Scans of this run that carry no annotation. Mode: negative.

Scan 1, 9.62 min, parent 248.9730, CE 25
- m_z=248.9730 ab=100
- m_z=249.0342 ab=1
- m_z=249.1492 ab=1
- m_z=248.9110 ab=1

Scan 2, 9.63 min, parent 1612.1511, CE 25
- m_z=818.5707 ab=100
- m_z=255.2327 ab=89
- m_z=718.5394 ab=84
- m_z=327.2326 ab=49
- m_z=283.2698 ab=24
- m_z=508.3424 ab=8
- m_z=301.2256 ab=8
- m_z=283.2372 ab=6
- m_z=778.5584 ab=5
- m_z=480.3095 ab=5
- m_z=716.5794 ab=4
- m_z=168.0428 ab=4

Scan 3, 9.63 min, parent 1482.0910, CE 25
- m_z=303.2326 ab=100
- m_z=748.5289 ab=86
- m_z=329.2479 ab=21
- m_z=462.2995 ab=12
- m_z=722.5142 ab=8
- m_z=301.2101 ab=6
- m_z=436.2836 ab=5

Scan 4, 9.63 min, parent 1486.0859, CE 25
- m_z=303.2329 ab=100
- m_z=752.5241 ab=76
- m_z=269.2487 ab=39
- m_z=301.2222 ab=13
- m_z=466.2939 ab=11
- m_z=259.2424 ab=5
- m_z=304.2347 ab=4

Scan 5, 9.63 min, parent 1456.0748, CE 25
- m_z=303.2328 ab=100
- m_z=722.5129 ab=76
- m_z=436.2822 ab=16
- m_z=259.2432 ab=6
- m_z=418.2759 ab=4

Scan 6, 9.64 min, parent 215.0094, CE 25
- m_z=215.0094 ab=100
- m_z=215.1277 ab=1
- m_z=214.9599 ab=1

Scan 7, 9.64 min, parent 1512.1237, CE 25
- m_z=255.2328 ab=100
- m_z=718.5396 ab=64
- m_z=719.5431 ab=60
- m_z=256.2361 ab=23
- m_z=778.5570 ab=5
- m_z=480.3087 ab=5
- m_z=779.5626 ab=5
- m_z=303.2326 ab=4

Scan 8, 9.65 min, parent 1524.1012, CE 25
- m_z=790.5392 ab=100
- m_z=327.2331 ab=78
- m_z=283.2698 ab=38
- m_z=329.2475 ab=24
- m_z=764.5181 ab=20
- m_z=303.2322 ab=15
- m_z=480.3109 ab=12
- m_z=281.2487 ab=11
- m_z=283.2367 ab=9
- m_z=763.5175 ab=8
- m_z=255.2337 ab=7
- m_z=285.2605 ab=5
- m_z=124.3621 ab=4
- m_z=566.2469 ab=4
- m_z=607.7806 ab=4

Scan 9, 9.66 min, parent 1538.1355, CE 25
- m_z=255.2327 ab=100
- m_z=744.5555 ab=78
- m_z=718.5394 ab=72
- m_z=281.2485 ab=62
- m_z=480.3100 ab=8
- m_z=778.5580 ab=5

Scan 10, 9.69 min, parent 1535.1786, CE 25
- m_z=715.5765 ab=100
- m_z=744.5577 ab=7
- m_z=281.2480 ab=6
- m_z=329.2493 ab=5
- m_z=168.0423 ab=5

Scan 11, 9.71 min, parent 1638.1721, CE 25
- m_z=281.2486 ab=100
- m_z=819.5736 ab=82
- m_z=744.5563 ab=74
- m_z=818.5707 ab=74
- m_z=745.5615 ab=66
- m_z=327.2330 ab=64
- m_z=255.2327 ab=40
- m_z=282.2520 ab=30
- m_z=283.2641 ab=29
- m_z=328.2366 ab=20
- m_z=508.3415 ab=16
- m_z=283.2369 ab=12
- m_z=301.2218 ab=9
- m_z=256.2374 ab=9
- m_z=718.8615 ab=7
- m_z=229.8310 ab=7
- m_z=773.1666 ab=7
- m_z=213.8080 ab=6
- m_z=308.4696 ab=6
- m_z=267.3166 ab=6
- m_z=1102.8136 ab=6
- m_z=152.1055 ab=6

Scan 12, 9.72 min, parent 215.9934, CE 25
- m_z=215.9929 ab=100
- m_z=144.0079 ab=2

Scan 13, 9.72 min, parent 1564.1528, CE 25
- m_z=744.5551 ab=100
- m_z=281.2484 ab=96
- m_z=255.2328 ab=33
- m_z=480.3095 ab=6
- m_z=804.5770 ab=6

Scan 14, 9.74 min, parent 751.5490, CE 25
- m_z=751.5460 ab=100
- m_z=330.2520 ab=78
- m_z=303.2329 ab=77
- m_z=329.2487 ab=73
- m_z=304.2364 ab=28
- m_z=283.2643 ab=23
- m_z=438.2986 ab=11
- m_z=439.3002 ab=11
- m_z=465.3087 ab=8
- m_z=259.2431 ab=7
- m_z=285.2583 ab=6
- m_z=420.2878 ab=5
- m_z=691.5482 ab=5
- m_z=464.3120 ab=4
- m_z=301.2177 ab=4
- m_z=305.2392 ab=4
- m_z=286.2624 ab=4
- m_z=421.2922 ab=3

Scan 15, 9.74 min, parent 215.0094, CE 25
- m_z=215.0094 ab=100
- m_z=215.1276 ab=1
- m_z=215.0577 ab=1
- m_z=214.9607 ab=1
- m_z=215.0486 ab=1

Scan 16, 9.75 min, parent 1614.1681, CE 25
- m_z=794.5709 ab=100
- m_z=744.5554 ab=97
- m_z=303.2327 ab=87
- m_z=281.2484 ab=86
- m_z=283.2640 ab=32
- m_z=255.2327 ab=29
- m_z=508.3405 ab=9
- m_z=480.3096 ab=6
- m_z=804.5776 ab=5
- m_z=854.5914 ab=5
- m_z=259.2428 ab=4

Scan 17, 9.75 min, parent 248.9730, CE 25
- m_z=248.9730 ab=100
- m_z=249.0356 ab=1
- m_z=249.1488 ab=1
- m_z=249.1132 ab=1

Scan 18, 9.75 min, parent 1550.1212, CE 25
- m_z=790.5394 ab=100
- m_z=327.2329 ab=72
- m_z=283.2697 ab=41
- m_z=480.3094 ab=15
- m_z=283.2371 ab=11
- m_z=740.5281 ab=8
- m_z=277.2177 ab=7
- m_z=140.0109 ab=4

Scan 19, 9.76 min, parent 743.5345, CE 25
- m_z=279.2329 ab=100
- m_z=280.2358 ab=72
- m_z=743.5320 ab=59
- m_z=301.2207 ab=47
- m_z=255.2320 ab=37
- m_z=281.2460 ab=30
- m_z=278.2200 ab=24
- m_z=256.2351 ab=17
- m_z=277.2168 ab=15
- m_z=284.2676 ab=12
- m_z=284.0037 ab=9
- m_z=282.2469 ab=7
- m_z=220.8922 ab=7

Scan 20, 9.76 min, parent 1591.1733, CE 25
- m_z=281.2486 ab=100
- m_z=771.5744 ab=38
- m_z=744.5554 ab=34
- m_z=770.5704 ab=33
- m_z=745.5588 ab=31
- m_z=282.2521 ab=24
- m_z=255.2334 ab=20
- m_z=301.2061 ab=10
- m_z=256.2363 ab=7
- m_z=303.2341 ab=5
- m_z=279.2322 ab=5

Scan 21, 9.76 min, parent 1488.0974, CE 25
- m_z=279.2330 ab=100
- m_z=728.5240 ab=69
- m_z=269.2488 ab=30
- m_z=466.2905 ab=8

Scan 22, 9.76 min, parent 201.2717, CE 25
- m_z=139.1120 ab=100
- m_z=137.0171 ab=89

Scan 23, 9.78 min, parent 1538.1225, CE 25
- m_z=279.2328 ab=100
- m_z=728.5242 ab=62
- m_z=269.2484 ab=30
- m_z=255.2327 ab=21
- m_z=744.5569 ab=16
- m_z=718.5401 ab=15
- m_z=281.2485 ab=15
- m_z=301.2209 ab=4
- m_z=466.2920 ab=4

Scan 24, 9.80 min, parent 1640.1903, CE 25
- m_z=281.2485 ab=100
- m_z=303.2328 ab=79
- m_z=794.5714 ab=64
- m_z=795.5754 ab=60
- m_z=770.5701 ab=58
- m_z=771.5748 ab=56
- m_z=283.2646 ab=40
- m_z=282.2518 ab=24
- m_z=304.2359 ab=20
- m_z=279.2331 ab=16
- m_z=508.3419 ab=9
- m_z=821.5853 ab=9
- m_z=284.2683 ab=9
- m_z=745.5575 ab=7
- m_z=744.5566 ab=7
- m_z=329.2489 ab=6
- m_z=820.5853 ab=6
- m_z=259.2424 ab=5
- m_z=280.2359 ab=5
- m_z=255.2330 ab=5
- m_z=301.2307 ab=5
- m_z=854.5866 ab=4

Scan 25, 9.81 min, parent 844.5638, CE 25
- m_z=303.2330 ab=100
- m_z=794.5710 ab=69
- m_z=283.2644 ab=36
- m_z=508.3419 ab=9
- m_z=259.2446 ab=6
- m_z=784.5792 ab=5
- m_z=168.0430 ab=4

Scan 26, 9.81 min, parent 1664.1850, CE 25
- m_z=794.5706 ab=100
- m_z=303.2327 ab=90
- m_z=283.2641 ab=34
- m_z=508.3407 ab=9
- m_z=259.2428 ab=5
- m_z=854.5931 ab=5

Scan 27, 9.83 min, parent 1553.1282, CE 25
- m_z=327.2329 ab=100
- m_z=792.5470 ab=93
- m_z=791.5424 ab=87
- m_z=328.2368 ab=80
- m_z=283.2700 ab=62
- m_z=793.5493 ab=45
- m_z=284.2737 ab=36
- m_z=790.5424 ab=34
- m_z=329.2387 ab=29
- m_z=301.2366 ab=21
- m_z=481.3134 ab=17
- m_z=480.3106 ab=14
- m_z=283.2368 ab=13
- m_z=285.2711 ab=12
- m_z=284.2414 ab=11
- m_z=482.3171 ab=9
- m_z=140.0114 ab=8
- m_z=229.1980 ab=7
- m_z=196.0375 ab=6
- m_z=78.9580 ab=5
- m_z=1313.7869 ab=5
- m_z=88.0601 ab=5

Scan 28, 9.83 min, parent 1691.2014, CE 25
- m_z=303.2328 ab=100
- m_z=820.5863 ab=60
- m_z=821.5907 ab=57
- m_z=794.5714 ab=55
- m_z=795.5734 ab=53
- m_z=329.2484 ab=51
- m_z=283.2645 ab=48
- m_z=304.2362 ab=30
- m_z=330.2519 ab=15
- m_z=508.3425 ab=13
- m_z=284.2671 ab=11
- m_z=309.2793 ab=9
- m_z=259.2418 ab=5
- m_z=570.2654 ab=5
- m_z=898.5839 ab=4
- m_z=1250.5242 ab=4
- m_z=168.0423 ab=4

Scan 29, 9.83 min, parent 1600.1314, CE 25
- m_z=790.5392 ab=100
- m_z=327.2328 ab=82
- m_z=283.2632 ab=45
- m_z=480.3095 ab=15
- m_z=283.2371 ab=11
- m_z=140.0110 ab=5
- m_z=229.1960 ab=4

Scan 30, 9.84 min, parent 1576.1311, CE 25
- m_z=790.5398 ab=100
- m_z=327.2328 ab=82
- m_z=283.2699 ab=45
- m_z=480.3090 ab=15
- m_z=283.2373 ab=13
- m_z=331.2640 ab=9
- m_z=766.5370 ab=7
- m_z=229.1962 ab=5
- m_z=140.0108 ab=4
- m_z=196.0372 ab=4

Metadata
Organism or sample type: Mus musculus
Acquired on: Thermo Q Exactive Plus Orbitrap
Sample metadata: method: negative mode, reversed phase C18; treatment: 24 h fasting, no NAC; genotype: wild type; material: liver; chromatography: Reversed phase; ACQUITY UPLC CSH C18 (100 x 2.1mm,1.7um)
Project: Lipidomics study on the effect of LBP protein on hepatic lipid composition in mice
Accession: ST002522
